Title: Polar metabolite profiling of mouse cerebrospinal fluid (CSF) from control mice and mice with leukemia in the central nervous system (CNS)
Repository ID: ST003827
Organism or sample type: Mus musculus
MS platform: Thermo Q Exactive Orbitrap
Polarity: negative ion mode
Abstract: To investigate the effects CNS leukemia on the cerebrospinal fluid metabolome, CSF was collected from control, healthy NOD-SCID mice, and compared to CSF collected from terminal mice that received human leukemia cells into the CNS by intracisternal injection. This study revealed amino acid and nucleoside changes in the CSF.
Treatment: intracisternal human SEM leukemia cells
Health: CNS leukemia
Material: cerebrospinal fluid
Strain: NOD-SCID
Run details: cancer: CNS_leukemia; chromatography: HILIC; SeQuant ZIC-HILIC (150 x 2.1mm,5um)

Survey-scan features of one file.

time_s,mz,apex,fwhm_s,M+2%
438,198.041,1.1e6,21,-
438,430.068,1.1e6,8,-
438,389.054,1.1e6,7,-
438,167.005,1.0e6,13,-
438,276.073,9.5e5,25,-
438,286.919,9.1e5,8,-
438,379.052,8.2e5,9,-
438,245.067,8.0e5,14,-
438,283.046,8.0e5,21,-
438,446.062,7.9e5,5,-
438,536.108,7.8e5,6,-
438,268.046,7.5e5,16,-
438,277.037,7.3e5,6,-
438,404.053,7.1e5,6,-
438,173.046,6.5e5,11,-
438,347.044,6.4e5,11,-
438,385.042,6.3e5,9,-
438,260.041,6.3e5,9,-
438,313.021,6.3e5,6,-
438,373.043,6.2e5,3,-
438,130.015,6.2e5,13,-
438,383.062,6.1e5,13,-
438,470.094,6.0e5,5,-
438,248.049,5.8e5,11,-
438,464.086,5.8e5,6,-
438,403.054,5.7e5,9,-
438,401.073,5.3e5,23,-
438,388.059,5.2e5,7,-
438,461.061,5.1e5,6,-
438,341.052,5.1e5,23,-
438,301.068,4.7e5,5,-
438,489.070,4.6e5,5,-
439,362.054,4.6e6,6,-
439,463.054,2.7e6,11,-
439,405.049,2.1e6,6,-
439,387.038,1.8e6,8,-
439,298.003,1.4e6,16,-
439,354.068,1.1e6,5,-
439,353.073,8.4e5,16,-
439,287.008,8.3e5,6,-
